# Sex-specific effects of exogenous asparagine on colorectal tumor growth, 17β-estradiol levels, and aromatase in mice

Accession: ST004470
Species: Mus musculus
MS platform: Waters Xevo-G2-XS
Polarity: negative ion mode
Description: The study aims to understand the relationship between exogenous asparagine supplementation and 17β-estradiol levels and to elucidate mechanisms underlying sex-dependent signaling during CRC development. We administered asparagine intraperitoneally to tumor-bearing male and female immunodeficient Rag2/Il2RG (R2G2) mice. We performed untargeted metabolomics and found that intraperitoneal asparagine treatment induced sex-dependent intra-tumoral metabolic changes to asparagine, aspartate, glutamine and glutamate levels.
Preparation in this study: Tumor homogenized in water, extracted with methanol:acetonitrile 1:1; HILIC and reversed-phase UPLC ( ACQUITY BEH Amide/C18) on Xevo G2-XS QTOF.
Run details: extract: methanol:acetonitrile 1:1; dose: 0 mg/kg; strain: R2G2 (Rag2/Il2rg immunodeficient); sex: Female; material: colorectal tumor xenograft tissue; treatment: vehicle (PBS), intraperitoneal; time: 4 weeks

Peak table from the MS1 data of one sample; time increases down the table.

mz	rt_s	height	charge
574.991	325	7.5e3	1
656.995	325	4.5e3	1
532.979	325	2.6e3	-
546.961	325	2.4e3	1
518.964	325	1.7e3	-
181.007	325	1.4e3	-
598.951	325	1.3e3	1
666.934	325	1.2e3	-
658.955	325	9.8e2	-
314.966	325	3.0e3	-
248.994	325	2.6e3	-
382.953	325	1.8e3	-
413.001	325	3.1e3	-
300.952	325	1.3e3	-
246.979	326	8.4e3	-
232.964	326	3.1e3	-
368.974	326	2.3e3	-
450.976	326	2.3e3	1
354.958	326	1.3e3	-
436.960	326	1.4e3	1
516.946	326	1.0e3	-
286.970	327	2.3e3	-
434.944	327	1.3e3	-
204.968	327	2.9e3	-
352.941	327	1.4e3	1
162.957	327	1.0e3	-
270.939	328	1.1e3	-
196.027	329	1.1e3	-
199.067	330	1.3e3	-
170.041	330	4.6e3	1
156.025	330	1.7e3	-
263.070	332	1.1e3	-
294.066	332	1.6e3	-
316.048	332	1.2e3	1
241.090	333	7.9e3	-
198.048	333	5.8e3	-
365.114	333	2.9e3	-
447.117	333	1.4e3	1
376.067	333	1.1e3	-
187.095	333	6.5e3	1
152.041	333	5.5e3	1
305.093	333	4.5e3	1
88.038	333	4.4e3	1
589.211	333	3.2e3	1
327.075	333	2.9e3	-
518.164	333	2.2e3	1
351.097	333	1.5e3	1
112.050	333	1.3e3	-
220.029	333	9.7e2	-
458.144	333	3.2e3	1
387.097	333	2.4e3	1
265.100	333	1.5e3	-
299.084	333	1.4e3	-
567.229	333	1.2e3	1
742.265	333	1.2e3	1
611.197	333	1.1e3	-
545.250	333	1.1e3	1
540.146	333	1.0e3	-
671.217	333	9.7e2	1
351.102	334	9.7e2	-
542.123	334	9.4e2	-
248.968	335	2.7e3	-
246.979	336	1.2e3	-
245.042	337	8.3e3	1
306.037	338	1.6e3	-
248.971	338	3.1e3	-
216.999	338	1.4e3	-
958.507	338	1.2e3	2
255.229	338	1.1e3	-
146.080	339	1.4e3	-
271.101	340	9.8e2	-
958.516	341	9.6e2	-
118.049	341	3.4e3	-
903.959	341	1.5e3	2
651.309	342	1.6e3	-
903.455	342	1.4e3	1
195.049	344	1.6e3	-
165.038	347	5.2e3	1
255.229	348	1.1e3	-
217.002	348	1.1e3	-
305.042	348	5.1e3	-
966.509	348	9.9e2	-
191.065	349	1.0e3	-
173.080	351	2.0e3	1
255.232	352	9.5e2	-
911.452	352	1.2e3	2
121.027	354	1.1e3	-
309.037	359	1.5e3	-
743.403	359	2.7e3	1
167.042	359	1.7e3	-
298.110	359	1.1e3	-
227.061	360	1.2e3	-
127.049	360	8.0e3	-
313.110	360	3.5e3	1
128.033	360	2.2e3	-
227.064	360	1.2e3	-
109.038	360	1.1e3	-
272.083	363	1.1e3	-
217.002	364	9.4e2	-
161.043	364	7.7e3	1
101.022	364	1.8e3	-
104.033	365	1.6e3	-
248.968	366	2.8e3	-
255.229	367	1.1e3	-
316.113	370	2.1e3	1
242.077	371	7.7e3	-
171.004	371	1.1e3	-
302.099	371	2.0e3	-
298.113	373	1.3e3	-
284.098	374	1.5e3	-
239.076	375	5.9e3	-
225.060	375	1.8e3	1
359.119	375	1.0e3	-
161.043	375	6.9e3	1
135.028	376	1.2e3	-
487.174	376	3.4e3	1
221.063	376	2.9e3	1
387.110	376	1.4e3	1
341.106	377	9.4e3	1
683.223	377	2.1e3	1
446.149	377	1.6e3	1
488.176	377	9.5e2	-
460.164	377	9.8e2	-
281.083	377	9.4e2	-
243.046	377	9.3e2	-
131.080	377	1.1e3	-
117.018	378	4.1e3	-
634.066	378	9.4e3	1
522.039	378	2.4e3	1
656.046	378	2.0e3	1
316.528	378	3.2e3	2
556.163	379	1.0e3	-
214.047	380	9.7e3	-
170.044	384	2.8e3	1
611.036	384	1.2e3	-
144.065	384	1.1e3	-
253.049	384	1.1e3	-
378.094	386	2.2e3	1
255.232	386	9.8e2	-
172.955	386	1.1e3	-
488.159	388	1.7e3	-
255.229	388	9.5e2	-
147.028	388	2.9e3	-
318.072	388	1.0e3	-
129.017	388	2.7e3	-
365.057	389	1.2e3	1
387.037	389	1.0e3	-
130.048	390	9.9e3	1
114.018	390	7.4e3	-
156.028	390	5.2e3	1
115.002	390	2.2e3	-
315.079	390	7.4e3	1
343.071	390	2.0e3	-
102.054	390	7.4e3	1
88.038	390	3.1e3	-
168.025	390	2.6e3	1
550.059	391	9.6e2	-
293.096	392	2.2e3	-
353.028	392	1.5e3	-
337.060	392	4.5e3	1
359.043	392	3.8e3	1
784.149	393	2.1e3	1
528.077	393	1.4e3	-
375.016	393	1.2e3	-
633.082	396	6.0e3	-
316.037	396	2.2e3	2
655.066	396	1.3e3	1
307.077	396	1.2e3	-
132.029	398	7.0e3	-
306.074	398	8.5e3	-
345.025	398	1.1e3	-
323.044	398	9.7e2	-
328.056	399	1.6e3	1
301.062	399	1.7e3	-
287.046	399	1.2e3	-
273.036	401	2.6e3	-
634.069	401	2.3e3	-
116.005	401	1.6e3	-
610.057	404	3.3e3	1
255.229	405	9.3e2	-
323.026	409	5.2e3	-
650.062	410	6.5e3	1
324.527	410	4.0e3	2
538.034	410	1.1e3	-
672.046	411	1.6e3	1
304.059	413	1.7e3	-
343.069	414	9.7e2	-
353.074	414	2.0e3	-
346.055	420	6.1e3	1
609.073	420	1.3e3	1
346.051	421	5.4e3	-
429.057	422	3.0e3	1
173.007	424	3.1e3	-
85.028	424	1.0e3	-
129.018	424	4.2e3	-
111.007	424	9.9e2	-
168.989	425	1.8e3	-
274.103	425	1.3e3	-
649.080	425	3.1e3	1
324.035	426	2.6e3	2
266.957	426	2.3e3	-
174.935	426	4.1e3	1
248.971	426	2.6e3	-
196.921	426	1.1e3	-
540.052	427	3.1e3	1
662.096	427	2.2e3	1
726.020	428	1.6e3	1
564.122	428	1.5e3	1
704.039	428	1.2e3	1
563.120	428	5.1e3	1
326.977	429	8.1e3	1
302.532	429	3.0e3	1
494.044	429	1.1e3	-
628.053	429	3.3e3	1
481.055	430	6.0e3	2
963.121	430	1.0e3	1
229.009	431	1.0e4	1
322.044	431	5.4e3	-
459.029	431	2.9e3	1
328.936	431	1.0e3	-
138.978	431	9.3e2	-
323.029	431	1.3e3	-
210.999	432	1.1e3	-
352.046	432	1.5e3	-
425.125	432	9.5e2	-
535.037	433	9.6e2	-
733.176	433	1.4e3	-
549.166	435	3.5e3	1
428.024	435	3.2e3	1
547.116	435	1.3e3	1
487.099	435	2.5e3	-
161.043	436	2.2e3	-
585.074	436	1.1e3	1
443.138	436	1.5e3	1
563.180	437	6.7e3	1
383.118	437	4.2e3	1
699.112	437	2.1e3	1
425.128	437	1.4e3	1
469.543	437	6.6e3	2
300.046	437	4.7e3	1
341.107	437	5.3e3	1
497.099	437	3.7e3	-
613.137	437	2.6e3	1
480.564	439	3.5e3	2
326.986	439	1.4e3	-
621.084	439	1.3e3	-
607.078	439	1.1e3	-
96.968	440	3.8e3	-
194.942	440	1.6e3	-
273.033	440	1.8e3	-
467.088	441	6.7e3	1
325.032	441	3.7e3	1
467.092	441	6.5e3	1
323.026	441	9.9e2	-
285.072	443	2.8e3	1
337.080	443	6.4e3	1
303.080	443	2.6e3	1
168.989	443	2.3e3	-
236.899	443	1.6e3	-
272.086	443	1.6e3	-
334.875	443	9.6e2	-
176.934	444	2.9e3	-
285.068	444	2.4e3	-
401.056	444	1.4e3	-
194.944	444	2.2e3	-
236.902	444	1.5e3	-
481.057	444	1.3e3	-
458.028	444	1.7e3	2
165.038	444	1.6e3	-
292.922	444	1.3e3	-
567.122	444	1.2e3	-
655.808	444	9.4e2	2
196.892	445	1.1e3	-
453.074	446	1.2e3	-
469.051	447	5.2e3	2
271.054	447	1.2e3	-
939.114	447	1.1e3	1
652.076	448	1.5e3	1
78.958	449	6.6e3	-
281.028	449	1.0e3	-
644.178	450	1.1e3	-
322.043	451	1.8e3	1
237.988	452	9.7e2	-
629.131	452	9.9e2	1
489.054	452	7.3e3	2
336.012	453	2.4e3	-
490.055	453	1.1e3	-
384.982	453	1.1e3	-
469.543	453	1.0e3	-
336.016	453	1.9e3	-
426.020	455	3.6e3	-
166.973	456	5.9e3	1
310.955	456	1.1e3	-
154.973	456	6.4e3	-
322.957	456	2.0e3	-
457.537	457	1.9e3	2
468.559	457	3.2e3	2
469.055	457	1.2e3	-
289.034	457	5.0e3	1
259.021	458	7.3e3	1
275.087	459	1.6e3	-
289.030	461	2.0e3	-
488.562	461	3.4e3	2
338.064	462	4.1e3	1
184.984	462	3.0e3	-
477.541	462	2.6e3	2
196.974	463	1.4e3	-
242.077	463	3.0e3	-
280.033	463	1.0e3	-
168.041	464	9.9e3	1
645.581	464	1.6e3	2
182.056	464	1.1e3	-
457.046	465	1.9e3	2
519.050	468	1.6e3	1
199.000	468	1.2e3	-
356.997	468	1.1e3	-
604.068	468	2.4e3	1
477.049	469	4.2e3	2
634.069	470	2.9e3	2
497.051	472	5.4e3	2
610.110	472	3.5e3	1
173.007	472	2.2e3	-
668.070	472	2.0e3	1
418.004	472	9.9e2	-
387.117	473	1.9e3	1
633.576	473	4.3e3	-
622.554	473	2.2e3	2
216.999	473	9.3e2	-
476.556	474	1.8e3	-
425.080	474	1.5e3	-
653.578	475	6.1e3	2
503.158	475	1.1e3	-
545.171	475	1.5e3	1
763.189	476	3.1e3	1
192.021	476	2.5e3	-
605.191	476	1.2e3	-
111.007	476	7.5e3	-
725.231	476	4.3e3	1
711.216	476	3.2e3	1
496.561	476	1.4e3	-
240.048	476	6.7e3	1
383.119	476	1.2e3	1
622.064	477	3.2e3	1
653.086	477	2.5e3	-
242.080	477	9.4e2	-
497.062	478	1.1e3	1
478.548	478	9.7e2	2
582.117	478	1.8e3	1
621.571	479	3.3e3	-
505.987	479	1.7e3	1
622.560	479	1.8e3	-
642.070	479	4.7e3	2
422.085	479	1.1e3	-
652.170	481	9.4e3	1
641.576	481	4.4e3	-
610.549	481	2.9e3	1
158.924	481	1.4e3	-
340.837	481	1.1e3	-
238.889	481	8.5e3	-
565.047	481	1.7e3	1
621.076	481	1.2e3	-
641.077	482	1.3e3	-
661.575	482	3.9e3	2
610.057	483	1.5e3	-
818.105	483	3.4e3	2
667.060	484	1.9e3	1
630.061	484	3.1e3	2
661.082	484	1.5e3	-
817.615	484	1.2e3	-
794.204	484	9.4e2	1
482.960	484	4.5e3	1
306.070	484	4.2e3	-
272.086	484	2.3e3	-
304.059	484	1.7e3	-
709.116	484	1.6e3	1
786.587	484	1.5e3	2
649.094	484	9.9e2	-
633.124	485	3.6e3	-
629.569	486	2.5e3	-
173.102	486	1.6e3	-
806.590	486	1.7e3	1
131.081	486	1.2e3	-
535.083	486	5.8e3	2
775.075	486	2.3e3	2
649.571	486	2.1e3	2
805.607	486	1.1e3	2
982.630	487	1.3e3	2
826.103	487	3.4e3	2
662.583	488	1.3e3	2
774.090	488	1.2e3	2
825.607	488	1.1e3	-
238.892	488	1.4e3	-
794.590	488	2.1e3	2
650.566	489	1.0e3	-
794.097	489	1.2e3	-
173.007	489	1.3e3	-
506.059	489	1.0e3	-
238.889	490	1.6e3	-
970.629	490	1.4e3	2
1034.488	491	4.9e3	3
